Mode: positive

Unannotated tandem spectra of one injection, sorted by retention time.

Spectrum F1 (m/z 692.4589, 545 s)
132.9947 4, 233.1776 6, 309.2801 6, 396.9398 5, 420.2916 5, 627.4070 4, 686.4747 5, 689.4675 7, 689.5019 10, 689.5894 5, 690.4734 8, 690.5211 6, 690.6280 5, 692.4554 100

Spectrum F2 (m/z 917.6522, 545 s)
133.0843 10, 228.2101 12, 309.2777 14, 677.9748 11, 678.9626 10, 781.4791 9, 790.9960 9, 856.5122 11, 914.5738 12, 914.6429 12, 915.1276 19, 915.6014 11, 915.6503 11, 917.6483 100

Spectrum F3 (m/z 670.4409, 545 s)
121.1166 12, 191.1023 8, 263.2444 10, 264.2658 16, 309.2718 14, 323.2619 12, 383.2198 9, 401.2199 16, 549.3478 10, 621.4385 9, 656.4404 10, 667.4689 15, 668.3849 14, 670.4415 100

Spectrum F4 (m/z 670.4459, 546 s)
123.0804 9, 235.2089 8, 264.2656 9, 276.1747 9, 280.1154 8, 302.1985 8, 309.2768 13, 666.6907 12, 667.3793 12, 667.4584 10, 668.4553 14, 668.4942 11, 668.5482 9, 670.4446 100

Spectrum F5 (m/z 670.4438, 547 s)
117.1461 9, 158.0903 9, 279.2239 11, 297.2752 11, 309.2853 19, 389.2409 18, 413.2627 11, 427.2943 10, 574.3672 9, 666.9402 13, 667.5474 11, 668.4290 14, 668.5191 12, 670.4446 100

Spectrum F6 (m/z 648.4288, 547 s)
181.0742 10, 184.1817 13, 239.1184 11, 264.2692 50, 311.2016 12, 317.1674 10, 323.2752 11, 333.1652 17, 445.2861 10, 479.4206 11, 631.6116 16, 645.4606 55, 646.5084 12, 648.4296 100

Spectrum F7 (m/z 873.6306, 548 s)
157.1200 9, 309.2767 7, 310.2787 8, 555.3658 7, 818.2371 14, 869.5694 11, 869.6500 7, 870.0642 16, 870.5696 19, 871.0641 10, 871.5673 14, 871.6396 8, 872.0787 16, 873.6283 100

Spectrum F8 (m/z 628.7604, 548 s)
137.0489 21, 192.1396 21, 263.2342 17, 310.2913 20, 550.4856 25, 584.5573 20, 625.0388 20, 625.3052 45, 625.3408 37, 625.4784 21, 626.3257 23, 626.4203 21, 626.9211 22, 628.7578 100

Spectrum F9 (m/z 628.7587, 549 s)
117.0910 16, 133.0992 15, 157.0832 12, 180.0760 9, 195.1467 9, 209.1361 10, 279.1249 9, 319.1842 9, 325.2233 13, 625.3239 13, 625.4802 14, 626.4139 29, 626.9201 25, 628.7602 100

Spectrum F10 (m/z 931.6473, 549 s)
148.0933 9, 163.1118 9, 305.1944 9, 309.2830 14, 321.1642 11, 588.8806 10, 846.5336 10, 847.4039 10, 908.2460 9, 927.1852 9, 927.6640 13, 929.0698 10, 929.6750 41, 931.6403 100

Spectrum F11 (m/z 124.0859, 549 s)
83.0572 1, 121.9674 1, 124.0859 100

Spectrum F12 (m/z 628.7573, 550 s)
247.8335 8, 330.7216 8, 416.9726 8, 461.7844 6, 503.3472 7, 511.3073 6, 609.3430 7, 625.0389 8, 625.9207 6, 626.4121 20, 626.4500 15, 626.5098 8, 626.9194 18, 628.7565 100

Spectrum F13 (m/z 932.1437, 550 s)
293.2556 9, 311.2992 14, 761.0139 11, 848.0648 20, 851.5903 10, 927.6788 19, 928.6272 28, 928.9070 13, 929.0908 15, 929.1763 16, 929.5468 12, 929.6232 35, 930.6317 50, 932.1541 100

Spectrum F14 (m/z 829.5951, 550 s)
108.0859 4, 184.0768 6, 199.1352 4, 311.2970 5, 629.4284 4, 811.0131 5, 825.5479 12, 826.0452 23, 826.5474 24, 827.0513 15, 827.5600 19, 827.9863 4, 828.0945 5, 829.6014 100

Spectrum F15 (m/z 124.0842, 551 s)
83.0601 3, 107.0588 1, 124.0860 100

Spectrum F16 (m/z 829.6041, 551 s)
166.1322 7, 184.0771 6, 206.1370 6, 309.2737 11, 589.4719 6, 745.4924 6, 783.4769 6, 825.5382 25, 826.0437 36, 826.5486 31, 827.0602 24, 827.5732 18, 828.0576 14, 829.6034 100

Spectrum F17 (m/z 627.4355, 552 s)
117.0927 7, 193.7747 4, 267.8487 5, 274.9410 5, 287.9520 6, 333.9629 6, 623.0331 7, 624.0322 100, 624.4357 6, 624.4963 4, 624.9351 6, 625.0436 17, 625.3171 7, 625.4819 6

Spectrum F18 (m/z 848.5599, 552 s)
175.1307 16, 309.2776 29, 311.2913 15, 563.3193 15, 662.4622 19, 769.0099 22, 844.5798 17, 845.0444 15, 845.5556 37, 845.6071 26, 846.0659 15, 846.5580 35, 847.0569 18, 848.5637 100

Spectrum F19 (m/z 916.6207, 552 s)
115.0733 33, 167.9383 18, 175.1311 23, 273.1850 19, 277.2040 18, 283.9994 22, 677.9847 54, 789.9880 32, 912.5704 24, 913.6005 23, 914.5551 19, 914.6170 74, 915.1055 50, 916.6146 100

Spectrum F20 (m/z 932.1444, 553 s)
847.5419 7, 848.0450 6, 928.1213 6, 928.5115 7, 928.6620 8, 929.1115 8, 929.5840 5, 929.6792 15, 929.8573 6, 929.9742 9, 930.0693 6, 930.1060 8, 930.5696 8, 932.1446 100

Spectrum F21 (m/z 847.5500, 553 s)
142.0921 18, 311.2947 35, 312.2949 27, 326.2839 18, 677.8313 29, 747.4632 24, 768.4986 26, 843.5684 25, 844.0537 35, 844.5729 26, 845.0757 23, 845.5848 32, 845.6340 25, 847.5537 100

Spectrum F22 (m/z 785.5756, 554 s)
175.1336 8, 184.0713 30, 253.8338 8, 311.2852 17, 320.8789 7, 679.4527 8, 781.5165 43, 781.5856 9, 782.0141 66, 782.5302 66, 783.0161 37, 783.4191 11, 783.5204 32, 785.5742 100

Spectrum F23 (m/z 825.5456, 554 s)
184.0739 17, 311.2845 20, 319.1877 15, 373.1998 15, 665.4207 15, 714.9976 14, 821.5427 30, 822.0565 16, 822.5582 27, 823.0064 14, 823.0583 26, 823.4843 25, 823.5808 32, 825.5385 100

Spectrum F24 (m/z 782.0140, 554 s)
108.0857 16, 113.1316 9, 145.0831 10, 263.2212 10, 307.2541 10, 309.2633 17, 474.3812 9, 778.5284 13, 779.0361 15, 779.5045 18, 779.5521 22, 780.0088 12, 780.4986 19, 782.0213 100

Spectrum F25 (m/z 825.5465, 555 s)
134.0457 11, 187.1315 15, 307.2576 10, 309.2780 14, 567.3286 10, 659.5255 14, 737.4664 9, 746.4848 10, 822.5419 24, 823.0557 18, 823.5281 24, 823.6348 21, 823.8755 10, 825.5462 100

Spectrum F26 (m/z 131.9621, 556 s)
121.9638 100, 123.8693 5, 131.9613 29

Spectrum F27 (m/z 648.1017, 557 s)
81.0304 17, 247.8327 10, 264.2630 24, 284.2735 11, 371.2458 10, 630.6147 10, 644.4506 12, 644.6932 15, 644.9330 31, 645.3990 10, 645.4761 31, 645.7848 10, 646.4708 22, 648.1067 100

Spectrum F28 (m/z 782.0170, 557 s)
195.1534 11, 233.1745 14, 309.2787 9, 311.2916 11, 379.2161 9, 677.4353 13, 766.8634 9, 773.4826 9, 778.5106 19, 779.4545 9, 779.5439 13, 779.5989 19, 780.0381 31, 782.0178 100

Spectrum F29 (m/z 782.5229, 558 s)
118.0990 10, 175.1350 21, 226.0777 11, 233.1711 15, 309.2837 13, 349.2464 11, 470.4243 12, 499.2552 11, 778.5154 16, 779.0492 11, 780.0427 11, 780.5131 13, 780.8401 13, 782.5242 100

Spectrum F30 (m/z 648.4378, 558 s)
199.0984 11, 214.1407 23, 247.1512 11, 248.1659 14, 251.1654 11, 264.2646 21, 282.2766 12, 373.2438 15, 395.3694 11, 629.0939 13, 645.1881 14, 646.4556 18, 646.7824 12, 648.4401 100

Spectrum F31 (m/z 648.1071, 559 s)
184.0820 9, 264.2688 19, 265.2712 12, 267.1860 10, 306.1979 15, 587.4022 9, 620.2740 9, 621.4171 10, 644.4504 9, 644.5269 12, 645.3600 10, 645.4607 23, 646.4550 20, 648.1066 100

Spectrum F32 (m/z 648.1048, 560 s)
156.0995 5, 163.1177 5, 215.1482 6, 233.1423 5, 264.2627 15, 267.1754 5, 282.2762 5, 305.8750 4, 644.6838 5, 645.4893 5, 645.9601 5, 646.1151 4, 646.4753 5, 648.1057 100

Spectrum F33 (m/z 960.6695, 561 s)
177.1185 8, 317.2327 10, 358.2555 10, 702.4341 8, 762.4189 9, 792.5128 8, 825.4018 8, 947.0696 8, 948.5696 9, 957.6120 11, 958.1890 11, 958.9183 12, 959.1214 14, 960.6696 100

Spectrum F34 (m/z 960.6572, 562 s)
468.2417 12, 594.7838 11, 665.4417 14, 738.4976 12, 815.0995 12, 831.5339 12, 879.8007 12, 956.7004 12, 957.5834 12, 957.7343 11, 958.1818 24, 958.6469 30, 959.1324 15, 960.6606 100

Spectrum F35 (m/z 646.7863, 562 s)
117.0913 58, 247.8321 36, 264.2652 97, 286.8600 39, 308.8180 36, 524.8370 40, 591.0056 37, 604.0033 38, 643.4468 40, 643.4830 55, 643.9502 36, 644.3563 48, 644.4402 100, 644.9484 45

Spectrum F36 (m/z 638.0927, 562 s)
99.0807 16, 117.0880 26, 215.1451 29, 233.1734 27, 243.1669 13, 244.1629 18, 247.8265 20, 250.2629 14, 447.2820 14, 467.3106 24, 632.9654 15, 635.4299 17, 636.4292 24, 638.0891 100

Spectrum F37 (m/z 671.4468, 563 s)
85.0556 9, 264.2621 10, 290.2000 11, 307.1500 10, 307.2562 15, 337.2489 10, 359.2202 11, 389.2474 10, 668.1119 11, 668.4495 12, 669.0861 11, 669.4556 22, 669.5411 13, 671.4496 100

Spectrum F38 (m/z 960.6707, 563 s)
217.1086 12, 300.2066 8, 441.2525 8, 574.8201 7, 735.4594 7, 840.6908 8, 850.9124 7, 872.1260 7, 956.1390 10, 958.5817 8, 958.6418 9, 958.6968 12, 958.9481 8, 960.6694 100

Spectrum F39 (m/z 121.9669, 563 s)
90.9462 4, 121.9663 100

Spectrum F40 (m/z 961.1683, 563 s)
147.0651 7, 171.0610 7, 566.3297 7, 607.3745 7, 761.5149 7, 767.8985 7, 957.6701 20, 958.1165 8, 958.6193 24, 958.6941 10, 959.0850 8, 959.2034 10, 959.6513 27, 961.1681 100

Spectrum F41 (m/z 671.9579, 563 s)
108.0842 14, 159.1170 16, 287.1814 20, 333.1028 22, 361.2280 15, 403.2346 30, 443.1666 14, 565.3811 14, 605.4261 16, 669.1984 15, 669.4578 23, 669.7059 17, 670.4500 23, 671.9617 100

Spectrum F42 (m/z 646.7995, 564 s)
139.0687 64, 147.0431 58, 161.0926 62, 233.1776 60, 247.8278 62, 267.1767 65, 311.2960 78, 314.1600 67, 363.8980 78, 371.2574 65, 488.8179 64, 534.8218 75, 633.0800 60, 644.6965 100

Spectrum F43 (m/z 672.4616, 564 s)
113.0594 16, 117.0894 15, 197.0844 17, 403.2386 15, 526.8257 14, 606.4147 15, 648.4301 16, 668.9369 16, 669.4340 19, 670.1893 13, 670.3735 21, 670.4431 20, 670.6996 20, 672.4595 100

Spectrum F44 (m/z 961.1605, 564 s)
88.0467 7, 175.1274 9, 302.2108 9, 518.7571 8, 643.4451 9, 851.5890 7, 880.6688 7, 940.5601 8, 940.7296 7, 950.1968 11, 956.6181 9, 958.1758 9, 959.6469 11, 961.1638 100

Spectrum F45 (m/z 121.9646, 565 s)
109.9406 6, 121.9652 100

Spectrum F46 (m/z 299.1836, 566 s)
89.0595 7, 149.0678 4, 161.1064 6, 161.1332 5, 177.0760 6, 195.1404 7, 204.0168 6, 224.1574 7, 241.0983 6, 253.1707 5, 261.1906 5, 279.2073 5, 283.1660 4, 299.1823 100

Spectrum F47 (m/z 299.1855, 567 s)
81.0298 6, 129.9818 5, 155.0903 6, 160.0829 11, 218.0441 7, 253.1793 6, 283.1677 8, 299.1817 100

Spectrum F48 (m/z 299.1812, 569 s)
99.0410 6, 157.0584 6, 166.0264 5, 173.0796 4, 179.1081 8, 200.1462 5, 203.1382 6, 214.1049 6, 241.1158 6, 249.9170 6, 283.1750 9, 299.1815 100

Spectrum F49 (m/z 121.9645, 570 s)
103.9538 9, 121.9647 100

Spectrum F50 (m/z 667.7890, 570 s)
115.0740 9, 157.1152 9, 165.1553 8, 247.8163 8, 273.1969 9, 331.7369 9, 380.7346 8, 437.2148 9, 561.3689 8, 664.4412 8, 665.4186 11, 665.9586 17, 666.2001 12, 667.7867 100

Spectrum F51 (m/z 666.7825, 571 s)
103.0742 26, 233.0804 27, 289.9380 26, 303.0444 25, 315.7246 30, 327.0718 23, 465.3055 22, 551.3072 40, 583.3929 23, 606.4831 30, 663.3103 21, 664.4564 27, 664.6917 22, 666.7783 100

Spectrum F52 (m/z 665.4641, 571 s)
117.0884 53, 151.1526 52, 152.1575 60, 215.1485 53, 265.1392 53, 327.0923 100, 331.6947 53, 332.9648 52, 344.8867 60, 385.1827 68, 496.2719 61, 604.4370 61, 663.3104 55, 663.4793 74

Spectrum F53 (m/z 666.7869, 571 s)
101.0283 8, 101.0949 8, 248.1644 8, 293.1303 9, 302.2056 10, 311.1805 8, 355.7365 8, 406.9923 8, 551.3229 8, 663.4562 11, 663.4877 12, 664.4347 9, 664.5447 9, 666.7828 100

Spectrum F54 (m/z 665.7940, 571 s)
123.0435 100, 137.1110 51, 139.0743 55, 215.1344 56, 302.1986 56, 327.0732 75, 399.2635 53, 516.3382 75, 551.3265 56, 567.3561 60, 662.0543 53, 663.3167 53, 663.4296 75, 663.4832 80

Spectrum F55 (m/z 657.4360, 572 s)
115.0742 15, 214.1349 17, 247.1556 28, 272.1806 36, 334.8892 14, 476.6613 17, 487.3181 15, 554.3832 21, 654.4548 18, 655.3419 19, 655.4070 37, 655.6686 17, 655.9317 14, 657.4361 100

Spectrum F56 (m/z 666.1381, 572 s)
117.0909 93, 123.0399 93, 184.9058 90, 215.1367 83, 239.1546 73, 267.1815 100, 272.1804 83, 331.1929 73, 359.2340 73, 439.1953 90, 469.3565 71, 519.0354 95, 530.8622 78, 663.4514 93

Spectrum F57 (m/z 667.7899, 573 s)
87.0408 4, 99.0814 5, 108.0855 4, 186.1254 6, 233.1742 8, 244.1517 4, 247.8277 5, 282.1962 5, 331.2191 5, 443.7858 5, 486.3134 4, 665.3255 5, 665.4633 7, 667.7926 100

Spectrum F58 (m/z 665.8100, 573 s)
141.0606 59, 264.2701 96, 286.8565 82, 307.1509 78, 311.2024 65, 380.7729 78, 392.2718 69, 485.3197 61, 498.9936 63, 557.3596 65, 606.3349 75, 616.3575 61, 626.6786 94, 663.4771 100

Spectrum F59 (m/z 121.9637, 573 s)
81.0708 5, 120.1106 8, 121.9632 100

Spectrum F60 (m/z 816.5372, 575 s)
184.0683 20, 227.8060 19, 291.8552 18, 309.2802 34, 311.2756 22, 438.2900 21, 447.2868 19, 489.3346 17, 773.5002 17, 805.5365 17, 812.5687 30, 813.5834 20, 813.6841 20, 816.5418 100

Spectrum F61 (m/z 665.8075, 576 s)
186.1228 66, 206.1420 44, 247.8313 57, 264.2593 65, 294.9970 35, 425.2465 40, 469.3046 35, 495.2643 55, 527.3412 41, 549.2841 41, 551.3293 51, 554.8742 40, 584.6165 42, 663.4590 100

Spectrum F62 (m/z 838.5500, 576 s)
101.0978 21, 173.0785 16, 217.1291 16, 285.8552 15, 333.2866 15, 516.8513 13, 581.4200 13, 835.4851 16, 836.0687 29, 836.5324 17, 836.5903 15, 836.8264 13, 836.9139 72, 838.5585 100

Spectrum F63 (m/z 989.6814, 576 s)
156.9357 26, 360.2446 23, 661.2927 23, 698.1722 25, 751.4581 23, 816.5455 44, 819.4615 25, 836.8686 23, 882.8827 27, 907.6110 23, 908.1069 25, 918.6384 25, 986.0665 24, 989.6911 100

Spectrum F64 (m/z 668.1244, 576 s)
81.0688 3, 102.0709 5, 247.8260 6, 267.1781 4, 302.2072 3, 325.2176 5, 329.8701 3, 343.9135 4, 663.5383 3, 665.4548 3, 665.9450 4, 666.3925 3, 666.4348 7, 668.1235 100

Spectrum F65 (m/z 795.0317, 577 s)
175.1298 27, 303.7048 24, 388.1175 21, 465.7191 23, 626.4770 24, 681.4536 21, 696.3403 21, 707.4549 24, 778.5475 34, 791.0426 25, 792.0183 26, 792.4308 27, 792.5380 28, 795.0278 100

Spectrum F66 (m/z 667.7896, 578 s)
87.0466 7, 123.0279 3, 129.0522 4, 186.1223 3, 229.1524 3, 235.1679 3, 246.1618 3, 267.1725 3, 271.8386 4, 299.8745 5, 380.2416 4, 665.4436 6, 666.0944 4, 667.7896 100

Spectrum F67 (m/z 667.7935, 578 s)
244.1669 6, 331.7383 7, 364.1883 6, 524.8621 7, 583.5297 7, 634.5110 6, 664.9582 10, 665.3213 7, 665.3544 6, 665.4375 9, 665.4637 8, 666.0997 7, 666.1395 8, 667.7900 100

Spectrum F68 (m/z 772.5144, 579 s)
150.0942 9, 193.1260 8, 224.1325 10, 309.2788 9, 329.1662 9, 331.2222 12, 455.2581 10, 690.1862 10, 769.5547 13, 770.0493 21, 770.4076 10, 770.5627 15, 770.6669 9, 772.5110 100

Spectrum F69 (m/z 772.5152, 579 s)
206.1352 10, 349.1785 10, 408.2563 9, 457.2064 10, 526.9529 9, 566.7068 9, 611.9855 9, 728.7531 13, 740.4822 10, 757.7044 9, 766.4882 10, 769.5306 21, 770.5463 19, 772.5154 100

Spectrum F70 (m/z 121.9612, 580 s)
94.0610 2, 121.9650 100

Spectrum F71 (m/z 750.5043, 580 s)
134.9661 18, 301.1957 22, 307.2635 18, 309.2898 19, 541.9736 17, 710.4756 20, 731.7849 26, 746.5340 22, 747.0304 32, 747.4434 30, 747.5312 51, 748.0173 31, 748.5242 25, 750.4945 100

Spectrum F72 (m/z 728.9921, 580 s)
133.0876 31, 253.0936 18, 266.2646 22, 309.2635 22, 354.2639 20, 471.3098 23, 508.7021 31, 641.9318 26, 685.4276 37, 688.1987 19, 725.5134 50, 726.4913 38, 726.5610 27, 728.9904 100

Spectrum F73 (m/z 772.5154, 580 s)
215.1457 11, 309.2790 13, 315.0797 10, 316.1603 10, 446.2480 11, 467.2945 11, 728.9833 16, 769.0422 11, 769.2278 15, 769.4382 11, 769.5479 13, 770.0336 14, 770.5453 17, 772.5194 100

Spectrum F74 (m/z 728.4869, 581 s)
199.0961 8, 263.2328 8, 307.2621 9, 309.2734 16, 685.4376 19, 725.4658 22, 725.5272 11, 725.6500 9, 725.8425 9, 726.0173 9, 726.3801 11, 726.4902 19, 726.7249 11, 728.4935 100

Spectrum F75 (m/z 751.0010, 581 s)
115.0813 9, 139.0825 8, 141.0953 8, 192.1475 11, 198.8618 9, 261.2219 13, 309.2763 11, 437.2142 8, 705.1235 9, 747.0280 9, 748.0219 13, 748.3964 14, 749.0110 15, 750.9987 100

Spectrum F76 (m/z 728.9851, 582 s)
309.2797 17, 352.1738 11, 352.2533 11, 399.0782 10, 532.7059 12, 549.2733 11, 662.8883 14, 683.1695 12, 685.4322 10, 706.4738 10, 725.5391 10, 727.4089 11, 727.4675 13, 728.9871 100

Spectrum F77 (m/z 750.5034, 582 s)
215.1316 9, 237.1558 10, 309.2771 10, 431.1771 9, 465.2700 10, 693.0221 13, 716.7284 11, 746.3126 11, 746.5279 11, 747.4691 20, 747.5246 14, 748.0206 18, 748.5615 12, 750.4987 100

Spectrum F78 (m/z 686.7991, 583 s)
175.1330 6, 193.0789 7, 267.1740 5, 269.1344 5, 309.2961 7, 403.2446 10, 505.3264 5, 661.6325 7, 683.5657 8, 683.9630 5, 684.4642 49, 684.8080 9, 684.9575 48, 686.8043 100

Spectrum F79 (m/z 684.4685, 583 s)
115.0764 31, 117.0897 36, 228.8255 42, 399.1988 30, 409.2723 29, 519.3344 46, 666.2229 39, 677.0235 32, 680.9561 63, 681.4678 100, 681.7136 98, 681.9722 46, 682.4442 32, 684.4727 98

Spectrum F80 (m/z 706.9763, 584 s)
108.0847 16, 115.9611 24, 243.8460 17, 320.3237 16, 441.2534 18, 468.3049 16, 473.1837 17, 674.4838 19, 687.1499 19, 703.1977 18, 703.9761 15, 704.4957 29, 704.9960 18, 706.9791 100

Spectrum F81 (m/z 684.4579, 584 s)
97.1028 13, 157.1200 15, 185.1134 26, 214.1381 15, 278.1956 14, 305.1154 12, 329.0463 13, 389.2475 15, 469.6808 15, 681.2184 19, 681.3846 23, 681.4988 21, 682.4598 21, 684.4563 100

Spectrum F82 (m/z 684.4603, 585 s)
247.8366 25, 403.2451 38, 429.7979 26, 503.3431 25, 615.0074 26, 662.7134 26, 681.2660 27, 681.3246 32, 681.4532 43, 681.4988 40, 681.7101 34, 682.5936 38, 682.9523 26, 684.4597 100

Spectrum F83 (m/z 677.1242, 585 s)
121.0124 10, 214.1368 10, 286.8757 13, 305.1971 10, 305.8787 20, 329.2053 11, 387.1476 10, 409.7701 12, 477.2652 11, 576.3701 10, 662.0642 11, 673.4876 11, 675.3888 22, 677.1178 100

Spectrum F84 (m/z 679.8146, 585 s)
81.0302 9, 215.1440 9, 244.1615 10, 266.8360 11, 331.2251 10, 467.3085 11, 612.9200 10, 676.3878 9, 676.4474 14, 676.7873 100, 677.1161 48, 677.4548 49, 677.7842 23, 678.1467 11

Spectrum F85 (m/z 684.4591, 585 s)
101.0996 49, 173.1133 27, 215.1413 43, 240.1200 32, 247.8296 84, 407.2413 27, 559.0096 35, 573.3545 31, 680.7350 28, 680.9513 34, 681.2064 30, 681.4906 37, 681.9153 33, 684.4551 100

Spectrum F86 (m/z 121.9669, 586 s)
94.0604 5, 121.9651 100

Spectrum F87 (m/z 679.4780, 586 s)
117.0906 15, 185.1084 13, 244.1603 12, 267.1804 16, 291.2281 11, 302.2050 32, 675.7990 14, 676.3969 13, 676.7821 50, 676.9617 12, 677.1227 100, 677.4603 51, 677.5889 14, 677.7993 50

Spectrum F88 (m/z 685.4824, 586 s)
117.1071 100, 156.0941 60, 174.0181 53, 186.1219 93, 324.8785 60, 328.7666 53, 467.8028 55, 495.3177 67, 612.4208 62, 662.2830 80, 662.4739 69, 682.4736 75, 682.9742 87, 683.1342 53

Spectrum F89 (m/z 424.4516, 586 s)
101.0685 10, 135.1162 7, 137.0601 9, 167.0441 10, 169.1761 8, 191.1945 10, 200.2023 19, 219.1711 10, 236.1462 8, 251.0901 8, 333.1736 9, 338.0521 9, 422.2159 16, 424.4482 100

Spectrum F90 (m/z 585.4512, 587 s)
179.0639 6, 185.0747 7, 227.9257 7, 272.1016 8, 289.1135 7, 311.0267 9, 436.9484 8, 485.3439 7, 517.2788 6, 525.2745 8, 582.3129 8, 583.2870 13, 583.3770 13, 585.4483 100

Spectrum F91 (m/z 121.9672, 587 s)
82.0662 5, 90.9302 5, 98.9536 6, 121.9647 100
